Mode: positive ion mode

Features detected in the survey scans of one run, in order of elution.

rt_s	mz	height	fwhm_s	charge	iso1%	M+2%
431	239.177	2.5e1	5	-	-	-
433	497.146	6.9e1	5	-	-	-
433	315.236	1.9e1	5	-	-	-
435	661.288	4.5e1	4	1	41	-
437	549.136	2.2e1	4	-	-	-
437	169.980	2.2e1	11	-	-	-
438	659.139	2.4e1	5	-	-	-
439	128.952	5.6e1	28	-	-	-
440	331.081	3.0e1	6	-	-	-
441	111.983	2.6e1	10	-	-	-
442	186.958	3.9e1	15	-	-	-
444	115.966	2.0e1	8	-	-	-
445	396.228	2.3e1	3	-	-	-
445	111.986	2.3e1	6	-	-	-
446	112.015	3.5e1	19	-	-	-
448	141.961	4.2e1	20	-	-	-
448	154.993	2.3e1	7	-	-	-
450	186.962	3.7e1	11	-	-	-
451	238.068	3.9e1	4	-	-	-
452	147.118	8.2e1	4	-	-	-
452	323.083	5.5e1	3	-	-	-
452	285.063	2.6e1	4	-	-	-
453	613.298	3.6e1	4	-	-	-
455	159.118	7.1e1	6	-	-	-
455	389.170	3.2e1	5	-	-	-
455	1100.556	3.0e1	3	-	-	-
455	279.227	2.4e1	5	-	-	-
455	377.313	2.1e1	4	-	-	-
455	710.392	2.0e1	6	-	-	-
456	376.305	6.0e1	6	-	-	-
456	267.066	4.8e1	6	-	-	-
456	625.462	4.1e1	5	-	-	-
456	167.144	3.9e1	5	-	-	-
456	851.552	3.2e1	5	1	53	-
456	699.439	3.1e1	5	-	-	-
456	186.954	2.6e1	5	-	-	-
456	685.456	6.1e1	4	-	-	-
456	1097.553	4.5e1	4	1	97	-
456	348.277	4.1e1	4	-	-	-
456	259.208	4.0e1	4	-	-	-
456	1044.640	3.3e1	4	-	-	-
456	699.427	3.1e1	4	-	-	-
456	597.312	2.3e1	4	-	-	-
457	712.408	6.7e1	4	-	-	-
457	489.356	5.9e1	4	-	-	-
457	355.237	5.1e1	4	-	-	-
457	607.453	4.4e1	3	-	-	-
457	165.131	3.9e1	4	-	-	-
457	596.291	3.3e1	7	-	-	-
457	147.115	3.0e1	4	-	-	-
458	177.127	8.0e1	5	-	-	-
458	301.253	2.9e1	3	-	-	-
459	165.124	2.4e1	3	-	-	-
460	599.321	6.3e1	5	-	-	-
460	601.328	4.4e1	3	-	-	-
461	600.308	3.0e1	3	-	-	-
461	123.080	2.2e1	5	-	-	-
461	467.271	3.5e1	3	-	-	-
461	280.092	2.6e1	4	-	-	-
461	238.154	2.3e1	5	-	-	-
462	481.245	2.4e1	5	-	-	-
462	761.298	2.4e1	4	-	-	-
462	137.094	1.9e1	4	-	-	-
462	478.239	1.9e1	2	-	-	-
462	119.085	8.6e1	6	-	-	-
462	749.303	6.9e1	5	1	69	-
462	453.268	5.7e1	5	-	-	-
462	273.081	5.2e1	5	-	-	-
462	121.101	4.5e1	4	-	-	-
462	480.229	4.5e1	4	-	-	-
462	504.216	4.5e1	4	-	-	-
462	105.070	3.9e1	4	-	-	-
462	536.154	2.5e1	4	-	-	-
462	272.082	2.0e1	4	-	-	-
463	452.219	6.0e1	5	-	-	-
463	133.102	7.7e1	6	-	-	-
463	137.133	6.1e1	6	-	-	-
463	135.118	6.0e1	11	1	15	-
463	752.321	3.3e1	4	-	-	-
467	141.961	4.3e1	11	-	-	-
468	115.965	2.1e1	14	-	-	-
468	186.959	4.3e1	20	-	-	-
469	111.986	2.4e1	6	-	-	-
470	141.964	4.5e1	4	-	-	-
470	110.018	2.7e1	9	-	-	-
472	128.952	5.4e1	12	-	-	-
473	100.507	1.9e1	10	-	-	-
475	680.268	4.4e1	5	-	-	-
475	679.268	3.5e1	8	-	-	-
475	602.352	6.1e1	7	-	-	-
475	576.206	1.9e1	4	-	-	-
476	506.276	1.9e1	3	-	-	-
476	532.294	6.0e1	7	-	-	-
476	1191.630	2.2e1	6	-	-	-
476	620.224	1.9e1	7	-	-	-
477	505.279	7.1e1	6	-	-	-
477	299.238	5.4e1	5	-	-	-
477	605.292	4.1e1	5	-	-	-
477	682.278	3.6e1	4	-	-	-
477	684.260	2.9e1	2	-	-	-
477	513.281	6.1e1	7	1	37	-
477	547.288	5.5e1	7	-	-	-
477	485.287	3.8e1	4	-	-	-
477	284.250	2.7e1	6	-	-	-
477	1222.549	1.9e1	4	-	-	-
478	283.241	7.6e1	5	-	-	-
478	529.288	2.7e1	3	-	-	-
478	249.058	2.2e1	6	-	-	-
478	1223.586	3.0e1	3	-	-	-
479	608.316	7.2e1	3	-	-	-
480	636.230	3.8e1	6	1	66	-
482	141.960	4.4e1	11	-	-	-
482	169.978	2.0e1	7	-	-	-
485	186.956	3.9e1	6	-	-	-
490	149.025	2.7e1	4	-	-	-
492	139.988	2.0e1	6	-	-	-
493	141.961	4.3e1	6	-	-	-
494	154.993	1.9e1	4	-	-	-
495	128.952	5.6e1	68	-	-	-
497	111.983	2.4e1	22	-	-	-
498	112.015	4.5e1	5	-	-	-
500	130.968	5.9e1	86	1	9	-
500	112.964	1.9e1	4	-	-	-
500	171.992	2.3e1	5	-	-	-
501	141.960	4.5e1	8	-	-	-
501	115.967	1.9e1	20	-	-	-
504	353.236	2.2e1	6	-	-	-
504	353.228	2.7e1	3	-	-	-
506	115.964	1.9e1	3	-	-	-
508	547.285	2.4e1	4	-	-	-
510	113.965	6.4e1	153	-	-	-
510	141.960	4.2e1	14	-	-	-
510	100.509	2.5e1	10	-	-	-
511	115.966	2.0e1	4	-	-	-
513	265.107	4.8e1	6	-	-	-
513	112.961	2.1e1	8	-	-	-
516	432.245	1.9e1	5	-	-	-
517	111.985	3.3e1	6	-	-	-
519	432.232	2.1e1	5	-	-	-
522	265.106	4.9e1	6	-	-	-
523	139.987	2.4e1	13	-	-	-
526	141.959	4.3e1	15	-	-	-
530	154.990	2.0e1	10	-	-	-
530	100.506	2.2e1	5	-	-	-
530	139.987	2.1e1	5	-	-	-
532	275.199	4.5e1	9	-	-	-
532	184.983	1.9e1	8	-	-	-
536	333.203	2.3e1	6	-	-	-
539	241.885	2.0e1	9	-	-	-
539	186.957	3.9e1	5	-	-	-
540	141.962	4.2e1	6	-	-	-
541	112.016	4.7e1	19	-	-	-
541	128.951	4.0e1	7	-	-	-
541	115.966	1.9e1	11	-	-	-
541	115.962	1.9e1	6	-	-	-
542	111.984	2.4e1	11	-	-	-
545	147.062	2.7e1	3	-	-	-
545	489.233	5.0e1	4	-	-	-
546	488.265	3.7e1	7	-	-	-
546	389.184	7.7e1	7	-	-	-
546	486.089	5.6e1	4	-	-	-
546	419.228	5.1e1	5	-	-	-
546	489.118	2.8e1	5	-	-	-
546	321.042	2.2e1	4	-	-	-
547	827.262	3.8e1	5	-	-	-
547	797.346	3.5e1	6	-	-	-
547	119.049	2.3e1	7	-	-	-
547	288.292	2.5e1	4	-	-	-
548	487.109	3.2e1	5	-	-	-
549	425.133	6.6e1	7	-	-	-
549	486.097	5.7e1	7	-	-	-
549	106.075	2.3e1	8	-	-	-
549	826.270	4.1e1	8	-	-	-
549	467.230	4.0e1	5	-	-	-
550	147.065	2.8e1	6	-	-	-
551	111.981	2.6e1	8	-	-	-
551	434.247	2.4e1	10	-	-	-
551	100.508	2.3e1	10	-	-	-
552	130.968	4.9e1	59	-	-	-
556	186.958	3.8e1	15	-	-	-
558	139.988	2.2e1	19	-	-	-
558	141.960	5.4e1	24	-	-	-
561	128.952	5.5e1	39	-	-	-
561	186.961	3.5e1	2	-	-	-
564	186.957	3.0e1	7	-	-	-
564	139.991	2.4e1	8	-	-	-
566	111.986	2.3e1	18	-	-	-
567	115.967	1.9e1	6	-	-	-
568	110.017	2.8e1	20	-	-	-
572	316.281	3.1e1	7	-	-	-
574	141.959	3.7e1	6	-	-	-
577	139.991	2.4e1	9	-	-	-
578	139.987	2.1e1	9	-	-	-
582	115.965	2.2e1	37	-	-	-
587	111.983	2.1e1	6	-	-	-
588	953.291	2.0e1	5	-	-	-
588	141.958	3.1e1	6	-	-	-
588	1191.381	2.8e1	7	-	-	-
589	1179.630	3.5e1	4	-	-	-
589	1179.384	2.6e1	9	2	73	-
589	184.987	2.3e1	5	-	-	-
589	943.504	2.1e1	6	-	-	-
590	953.492	2.0e1	10	-	-	-
591	110.018	2.7e1	45	-	-	-
591	1179.139	2.1e1	5	-	-	-
591	154.991	1.9e1	8	-	-	-
592	186.955	3.8e1	5	-	-	-
593	141.961	3.9e1	9	-	-	-
593	111.521	2.5e1	5	-	-	-
596	186.958	2.9e1	3	-	-	-
597	139.991	2.6e1	7	-	-	-
597	111.981	2.0e1	9	-	-	-
598	141.957	3.0e1	3	-	-	-
599	186.960	3.0e1	7	-	-	-
601	128.953	4.0e1	18	-	-	-
601	158.961	7.7e1	7	-	-	-
602	141.961	4.0e1	9	-	-	-
602	415.212	6.8e1	9	-	-	-
604	437.196	3.5e1	6	-	-	-
604	115.967	1.9e1	12	-	-	-
605	318.299	7.0e1	4	-	-	-
605	461.274	2.4e1	3	-	-	-
607	446.253	4.3e1	9	-	-	-
608	111.519	1.9e1	8	-	-	-
608	346.299	2.4e1	3	-	-	-
609	337.238	5.3e1	4	-	-	-
609	128.950	3.6e1	5	-	-	-
612	130.965	2.5e1	2	-	-	-
612	139.989	2.4e1	18	-	-	-
612	111.518	2.4e1	8	-	-	-
612	1032.539	2.3e1	4	1	70	-
613	346.294	4.4e1	8	-	-	-
613	141.961	3.7e1	4	-	-	-
613	115.967	1.9e1	6	-	-	-
614	360.311	5.3e1	9	-	-	-
614	346.299	4.8e1	6	-	-	-
614	338.242	2.6e1	5	-	-	-
614	135.119	2.5e1	6	-	-	-
614	100.508	2.6e1	19	-	-	-
615	130.969	2.4e1	7	-	-	-
615	1032.526	4.9e1	11	1	52	29
616	677.375	4.4e1	6	-	-	-
616	706.335	3.6e1	3	-	-	-
616	243.211	2.8e1	6	-	-	-
616	336.266	2.0e1	4	-	-	-
617	731.293	7.7e1	4	1	49	-
617	571.240	3.6e1	9	-	-	-
617	516.310	2.6e1	4	-	-	-
617	702.354	2.4e1	4	-	-	-
617	355.270	2.0e1	3	-	-	-
617	141.958	3.5e1	19	-	-	-
617	569.243	2.5e1	7	-	-	-
618	366.143	5.3e1	7	-	-	-
618	366.651	2.3e1	4	-	-	-
619	337.230	6.6e1	5	-	-	-
619	368.145	4.5e1	10	2	52	-
620	381.257	2.5e1	9	-	-	-
621	186.961	3.5e1	4	1	11	-
622	705.329	6.7e1	9	2	64	-
622	706.827	2.1e1	7	-	-	-
622	367.643	4.7e1	9	-	-	-
622	515.318	3.8e1	4	-	-	-
622	733.303	3.0e1	5	-	-	-
622	702.349	2.1e1	4	-	-	-
622	678.384	1.9e1	4	-	-	-
623	366.145	6.4e1	5	2	40	-
623	368.140	4.1e1	5	-	-	-
623	569.236	3.1e1	4	-	-	-
623	704.822	2.4e1	5	-	-	-
623	309.209	2.3e1	4	-	-	-
623	633.291	2.3e1	4	-	-	-
623	1375.732	2.3e1	8	1	65	-
623	660.365	8.3e1	3	-	-	-
623	673.309	2.5e1	8	-	-	-
624	478.280	2.5e1	2	-	-	-
625	474.245	2.6e1	7	-	-	-
627	478.291	2.2e1	4	-	-	-
628	130.966	2.6e1	27	-	-	-
629	141.963	3.4e1	7	-	-	-
629	498.263	2.2e1	7	-	-	-
629	412.208	3.1e1	8	-	-	-
629	139.989	2.2e1	8	-	-	-
630	139.992	2.6e1	7	-	-	-
632	521.274	6.9e1	9	-	-	-
632	452.240	5.0e1	10	-	-	-
632	368.146	3.0e1	2	-	-	-
633	701.353	6.8e1	3	-	-	-
633	367.145	5.9e1	8	-	-	-
633	659.360	4.8e1	5	-	-	-
633	704.333	3.5e1	4	-	-	-
633	673.304	2.4e1	3	-	-	-
633	286.617	2.0e1	6	-	-	-
633	515.316	5.1e1	3	-	-	-
633	660.375	2.1e1	3	-	-	-
634	367.644	2.8e1	3	-	-	-
635	733.299	3.6e1	5	-	-	-
635	677.371	2.7e1	6	-	-	-
635	595.285	5.2e1	4	-	-	-
635	468.306	2.4e1	4	-	-	-
636	577.279	4.2e1	9	-	-	-
636	569.239	2.3e1	6	-	-	-
637	128.951	3.4e1	8	-	-	-
637	143.961	1.9e1	4	-	-	-
637	497.315	6.1e1	4	-	-	-
638	293.213	5.1e1	4	-	-	-
638	368.140	3.3e1	7	-	-	-
638	733.288	3.6e1	6	-	-	-
638	707.311	2.3e1	5	-	-	-
638	571.243	2.0e1	7	-	-	-
639	497.307	6.4e1	8	-	-	-
639	705.333	6.1e1	7	2	68	-
639	1152.647	4.1e1	5	1	65	-
639	706.322	3.8e1	4	-	-	-
639	704.836	3.0e1	3	-	-	-
639	458.269	3.0e1	6	-	-	-
639	367.142	6.3e1	7	2	41	-
639	659.370	5.7e1	5	1	29	-
640	595.288	5.9e1	4	-	-	-
640	617.260	4.4e1	6	-	-	-
640	493.279	2.4e1	6	-	-	-
641	452.237	4.7e1	5	1	43	-
641	468.308	3.8e1	3	-	-	-
641	540.309	7.0e1	10	-	-	-
642	186.958	3.0e1	5	-	-	-
643	458.260	3.0e1	5	-	-	-
643	184.987	2.2e1	4	-	-	-
643	450.220	1.9e1	3	-	-	-
644	275.201	2.7e1	5	-	-	-
644	432.221	2.5e1	4	-	-	-
644	498.257	3.1e1	4	-	-	-
644	143.960	2.2e1	5	-	-	-
645	113.965	4.9e1	35	-	-	-
646	540.300	6.8e1	5	-	-	-
646	412.211	3.5e1	6	-	-	-
646	492.270	8.2e1	8	-	-	-
646	452.243	6.5e1	4	-	-	-
647	541.304	2.4e1	8	-	-	-
647	115.964	2.1e1	6	-	-	-
648	494.330	1.9e1	5	-	-	-
649	130.969	2.3e1	16	-	-	-
650	141.959	4.0e1	9	-	-	-
653	115.964	2.0e1	8	-	-	-
653	128.954	2.9e1	18	-	-	-
654	184.986	2.2e1	11	-	-	-
656	143.959	1.9e1	7	-	-	-
658	113.965	4.1e1	37	1	12	-
658	111.519	2.7e1	15	-	-	-
658	595.281	2.1e1	9	-	-	-
659	139.990	3.4e1	26	-	-	-
660	351.153	2.8e1	6	-	-	-
660	1016.534	1.9e1	5	-	-	-
661	110.018	3.2e1	37	-	-	-
661	317.205	2.3e1	7	-	-	-
661	577.278	6.1e1	10	-	-	-
662	331.133	2.9e1	4	-	-	-
664	141.962	3.6e1	5	-	-	-
664	494.324	3.1e1	9	-	-	-
665	139.988	2.7e1	10	-	-	-
665	184.985	2.3e1	6	-	-	-
666	335.248	3.2e1	9	-	-	-
666	335.257	3.5e1	7	-	-	-
667	558.171	5.3e1	6	-	-	-
668	701.372	5.2e1	5	-	-	-
668	1010.498	4.1e1	9	1	37	-
668	560.172	2.1e1	4	-	-	-
669	561.173	4.6e1	11	-	-	-
669	955.594	2.1e1	3	-	-	-
670	500.269	4.6e1	3	-	-	-
670	559.179	4.4e1	9	-	-	-
670	128.951	2.5e1	10	-	-	-
670	1009.499	8.2e1	7	-	-	-
670	558.165	5.9e1	5	-	-	-
670	1063.422	1.9e1	4	-	-	-
671	1009.515	6.4e1	7	-	-	-
671	1031.499	2.5e1	7	-	-	-
671	184.988	2.1e1	6	-	-	-
671	307.198	1.9e1	3	-	-	-
671	469.235	7.4e1	10	-	-	-
672	494.329	3.9e1	5	-	-	-
672	128.953	2.7e1	9	-	-	-
672	186.957	2.2e1	6	-	-	-
673	523.342	5.7e1	3	-	-	-
673	278.626	2.6e1	4	-	-	-
673	1025.585	2.3e1	4	-	-	-
673	619.252	3.3e1	4	-	-	-
674	139.987	3.2e1	6	-	-	-
674	412.211	6.1e1	6	-	-	-
674	338.277	4.2e1	10	-	-	-
674	288.629	2.9e1	8	-	-	-
674	186.961	2.6e1	8	-	-	-
675	997.620	4.6e1	7	-	-	-
675	502.334	2.9e1	5	-	-	-
675	632.195	5.7e1	8	-	-	-
675	502.325	3.0e1	9	-	-	-
676	955.558	3.7e1	5	-	-	-
676	500.276	6.2e1	8	-	-	-
677	582.269	2.2e1	4	-	-	-
677	184.077	2.1e1	6	-	-	-
677	603.244	2.1e1	7	-	-	-
678	412.206	6.1e1	5	-	-	-
